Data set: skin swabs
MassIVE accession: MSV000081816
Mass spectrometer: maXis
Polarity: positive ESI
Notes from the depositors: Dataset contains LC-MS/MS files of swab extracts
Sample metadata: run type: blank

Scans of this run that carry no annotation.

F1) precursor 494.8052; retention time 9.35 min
{[489.801,1000],[274.804,401],[363.784,352],[229.800,346],[453.805,324],[330.839,322],[408.803,313],[487.824,278],[193.186,267],[491.799,267],[492.554,267],[471.793,250],[454.774,247],[475.410,245],[194.026,231],[289.782,223],[251.134,220],[239.257,217],[251.196,212],[347.961,201],[334.820,192],[318.792,190],[426.809,184],[256.119,181],[316.788,176],[217.810,168],[471.380,168],[490.810,168]}

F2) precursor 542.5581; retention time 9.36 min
{[222.881,1000],[283.283,1000],[224.074,945],[206.139,931],[299.303,836],[375.201,781],[191.094,767],[222.907,699],[437.165,699],[539.584,699],[215.854,603],[227.120,575],[414.265,548],[523.397,507],[150.043,397],[494.025,384],[205.039,301],[356.039,151]}

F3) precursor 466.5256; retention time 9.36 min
{[179.084,1000],[225.097,823],[270.312,726],[383.977,619],[461.171,593],[299.060,575],[294.276,531],[283.172,496],[344.125,469],[187.984,460],[228.127,460],[300.024,460],[423.773,407],[347.992,336],[404.796,310],[409.258,212]}

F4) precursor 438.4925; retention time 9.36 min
{[306.216,1000],[234.009,964],[436.363,929],[251.985,906],[132.982,871],[214.250,871],[298.338,788],[80.945,694],[331.108,670],[252.034,624],[278.803,600],[355.937,576],[394.215,494],[381.205,294]}

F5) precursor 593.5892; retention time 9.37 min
{[593.595,1000],[310.311,812],[311.310,209],[309.321,187],[327.331,115],[328.330,73],[228.118,61],[297.083,59],[299.060,56],[281.044,55],[310.376,51],[591.259,47],[190.900,42],[309.365,41],[287.118,40],[490.489,37],[110.074,36],[590.591,36],[504.960,36],[239.092,35],[156.987,32],[561.382,30],[591.089,30],[575.569,27],[575.597,26],[578.126,26],[315.919,25],[338.341,25]}

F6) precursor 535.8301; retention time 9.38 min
{[282.276,1000],[363.790,828],[408.789,760],[489.802,682],[471.798,624],[512.830,611],[318.788,582],[274.801,566],[299.307,535],[490.833,418],[318.814,379],[453.783,379],[283.285,350],[281.291,345],[173.859,339],[507.819,300],[319.798,295],[172.866,279],[403.240,271],[380.798,264],[229.802,261],[383.797,259],[426.803,253],[495.826,243],[487.468,238],[352.823,232],[142.975,224],[190.873,217]}

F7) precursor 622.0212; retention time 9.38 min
{[493.894,1000],[451.130,835],[599.010,806],[151.050,737],[563.459,592],[580.439,563],[228.115,553],[363.023,524],[578.362,524],[390.120,514],[363.251,495],[270.925,476],[232.933,466],[539.997,466],[329.954,456],[457.844,456],[287.945,407],[619.441,398],[556.862,388],[411.971,359],[619.080,359],[481.025,340],[311.940,330],[420.093,330],[619.398,291],[601.428,252],[330.095,204]}

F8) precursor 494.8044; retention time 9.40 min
{[489.808,1000],[471.821,543],[381.792,316],[207.114,313],[316.787,300],[274.798,243],[469.810,240],[363.803,227],[451.751,214],[211.216,206],[466.240,206],[336.800,196],[453.742,191],[319.182,188],[288.090,185],[307.802,180],[454.970,177],[492.443,167],[231.780,157],[242.292,151],[492.543,146],[453.837,144],[408.792,136],[492.569,136],[334.783,133],[453.940,133],[273.784,130],[406.804,123]}

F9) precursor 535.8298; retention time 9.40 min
{[282.278,1000],[489.803,886],[453.789,681],[408.788,538],[318.787,524],[471.801,427],[363.789,406],[487.819,337],[512.826,281],[274.800,273],[289.811,273],[299.313,257],[318.814,255],[217.805,242],[228.123,238],[319.799,238],[151.127,234],[151.100,209],[361.789,207],[426.802,197],[254.893,195],[98.981,190],[133.976,188],[489.870,188],[272.817,182],[246.805,180],[471.859,174],[450.826,172]}

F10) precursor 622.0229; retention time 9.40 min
{[622.024,1000],[620.440,259],[282.865,172],[558.017,164],[213.224,153],[369.975,147],[288.191,143],[100.111,141],[559.009,137],[476.025,130],[355.140,126],[289.933,118],[195.075,114],[539.782,114],[317.959,99],[522.880,99],[373.719,97],[379.297,93],[246.924,89],[464.132,81],[555.954,81],[577.976,75],[277.028,39],[340.090,35],[463.734,23]}

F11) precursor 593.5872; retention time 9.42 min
{[310.309,1000],[593.594,744],[327.332,323],[309.327,205],[311.312,149],[328.332,70],[311.262,69],[248.991,66],[80.943,61],[281.108,60],[544.330,53],[590.516,51],[256.175,51],[365.289,50],[323.271,46],[298.083,44],[338.336,43],[363.789,39],[522.037,33],[441.112,32],[272.991,31],[282.276,30],[312.310,24],[309.822,20],[315.318,15],[330.031,13],[591.581,13]}

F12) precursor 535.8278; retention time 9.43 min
{[489.814,1000],[282.279,844],[363.787,800],[471.797,734],[318.791,606],[274.800,566],[273.792,330],[281.296,328],[309.107,324],[229.803,320],[453.781,308],[299.309,286],[408.790,286],[469.813,284],[408.806,278],[262.872,260],[336.807,256],[409.802,238],[290.797,226],[341.058,224],[304.956,218],[381.808,206],[214.015,190],[245.804,166],[257.191,166],[199.864,158],[421.235,154],[222.927,148]}

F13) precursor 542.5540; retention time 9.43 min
{[290.275,1000],[539.608,1000],[355.096,865],[296.337,827],[304.800,615],[499.411,596],[298.346,587]}

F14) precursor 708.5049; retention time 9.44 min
{[495.264,1000],[708.508,852],[663.454,661],[439.198,540],[551.322,498],[664.460,424],[607.388,400],[552.328,368],[608.394,275],[496.262,274],[327.078,184],[307.106,177],[183.052,151],[185.016,136],[687.466,135],[665.447,132],[663.525,129],[382.151,107],[497.317,98],[523.104,95],[203.018,84],[377.068,84],[251.154,81],[597.908,80],[419.037,77],[581.986,77],[662.414,74],[379.249,71]}

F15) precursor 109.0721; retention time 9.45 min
{[109.074,1000],[108.055,374],[109.245,112]}

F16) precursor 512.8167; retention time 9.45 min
{[318.788,1000],[512.822,674],[489.800,399],[109.096,344],[446.812,261],[375.781,257],[471.819,243],[290.800,239],[479.235,234],[454.777,225],[262.850,220],[489.717,165],[217.797,55]}

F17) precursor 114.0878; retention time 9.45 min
{[114.089,1000],[114.028,215],[113.070,158],[114.060,102]}

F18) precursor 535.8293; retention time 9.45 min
{[489.799,1000],[471.786,918],[282.274,738],[318.786,541],[274.794,355],[426.811,246],[512.835,244],[469.802,239],[289.782,225],[363.787,220],[273.792,218],[299.300,207],[453.776,191],[363.806,169],[487.837,163],[381.808,161],[308.123,142],[283.286,130],[219.882,129],[408.791,126],[281.296,119],[507.833,119],[156.986,118],[491.812,116],[200.866,113],[489.855,113],[316.811,112],[375.793,112]}

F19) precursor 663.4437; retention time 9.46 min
{[495.263,1000],[439.195,569],[607.387,561],[383.139,528],[327.073,528],[551.330,399],[608.391,315],[496.270,308],[552.342,200],[328.079,157],[440.204,108],[647.647,98],[441.213,94],[553.330,90],[251.050,89],[252.050,86],[612.992,85],[609.395,78],[646.634,74],[307.111,73],[631.492,70],[287.125,68],[281.865,67],[534.230,65],[236.247,63],[98.984,62],[438.890,61],[497.264,61]}

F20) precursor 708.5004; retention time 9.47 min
{[708.510,1000],[663.447,456],[607.395,436],[495.271,402],[383.138,345],[439.204,247],[551.320,214],[664.492,204],[664.443,195],[631.783,175],[327.079,148],[529.863,135],[209.224,128],[219.876,120],[513.312,118],[666.438,118],[374.110,116],[644.050,116],[496.269,111],[706.648,101],[663.503,93],[298.266,89],[424.460,86],[420.098,84],[608.402,84],[371.186,81],[447.958,81],[541.928,81]}

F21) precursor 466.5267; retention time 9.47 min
{[466.529,1000],[228.124,109],[232.869,92],[189.014,90],[197.149,86],[296.330,82],[299.066,76],[333.921,76],[214.252,69],[266.054,67],[239.016,66],[142.994,65],[450.377,64],[425.720,60],[383.769,59],[207.005,57],[229.032,51],[375.110,49],[376.962,46],[430.970,46],[169.023,42],[171.088,42],[301.868,33]}

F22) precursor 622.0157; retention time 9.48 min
{[290.945,1000],[219.921,645],[308.892,595],[245.934,581],[414.961,517],[312.933,503],[325.931,468],[507.179,461],[407.994,447],[232.916,433],[605.594,426],[248.781,397],[602.632,319],[540.012,312],[558.010,312],[393.971,305],[147.077,298],[299.358,291],[534.952,255],[425.866,113],[288.935,78]}

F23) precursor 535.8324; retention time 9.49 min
{[489.810,1000],[282.277,745],[471.803,597],[318.790,511],[363.795,472],[487.805,380],[316.792,357],[273.792,300],[453.789,240],[319.804,228],[274.800,225],[172.860,217],[291.802,205],[415.810,187],[408.788,184],[491.803,181],[365.173,169],[469.821,167],[170.873,166],[95.091,158],[375.104,154],[252.858,152],[98.985,146],[420.820,145],[290.787,140],[454.943,139],[426.803,133],[299.792,130]}

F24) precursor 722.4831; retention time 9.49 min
{[663.465,1000],[664.459,847],[495.259,579],[439.204,538],[552.339,499],[607.394,468],[383.142,338],[665.466,312],[703.760,226],[663.567,223],[544.970,216],[496.273,208],[513.717,203],[327.079,187],[328.076,184],[682.981,184],[551.329,182],[294.306,177],[279.287,174],[409.966,169],[409.220,166],[552.820,166],[228.115,148],[442.030,148],[658.871,148],[581.758,140],[608.390,138],[434.958,132]}

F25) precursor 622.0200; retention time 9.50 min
{[622.026,1000],[287.936,307],[578.565,201],[619.432,201],[495.952,169],[365.196,155],[355.096,148],[501.679,142],[557.974,140],[467.801,136],[540.005,129],[619.478,123],[458.821,108],[497.962,104],[173.144,76],[572.982,76],[582.989,59],[289.931,30]}

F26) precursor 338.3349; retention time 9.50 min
{[338.338,1000],[215.032,249],[277.205,249],[270.048,241],[167.039,233],[174.984,223],[336.121,220],[170.158,215],[190.059,205],[112.986,197],[163.145,197],[201.005,197],[206.073,181],[207.210,161],[212.195,153],[177.989,124],[304.077,124],[167.011,119],[169.010,106],[303.239,104],[274.140,93],[114.839,54],[135.114,44]}

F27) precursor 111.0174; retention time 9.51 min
{[97.010,1000],[88.998,956],[111.016,894]}

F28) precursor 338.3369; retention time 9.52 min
{[338.342,1000],[296.331,398],[298.049,292],[221.067,283],[243.051,271],[278.060,237],[292.286,207],[201.994,182],[233.032,152],[331.973,149],[149.131,134],[311.145,119],[189.995,112],[212.198,112],[228.031,106],[241.059,49]}

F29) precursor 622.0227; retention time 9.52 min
{[622.026,1000],[391.965,217],[248.925,183],[393.971,183],[388.982,157],[487.241,144],[396.171,142],[541.790,137],[583.330,128],[285.887,125],[413.973,121],[338.120,119],[331.949,107],[539.281,107],[233.174,105],[396.942,101],[536.962,100],[589.512,94],[477.996,93],[228.117,91],[332.928,87],[218.791,85],[401.110,78],[577.545,77],[334.935,71],[411.986,66],[575.995,60],[613.318,60]}

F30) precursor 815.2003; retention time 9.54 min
{[355.066,1000],[239.095,679],[299.062,505],[356.076,490],[503.106,460],[281.052,443],[267.000,387],[429.087,368],[344.969,244],[341.014,233],[357.069,222],[373.078,204],[301.057,178],[714.939,166],[577.117,163],[415.035,145],[303.880,142],[401.978,132],[375.077,128],[115.966,126],[345.970,126],[281.093,123],[563.369,123],[324.970,120],[416.041,117],[419.987,116],[356.042,113],[300.066,111]}
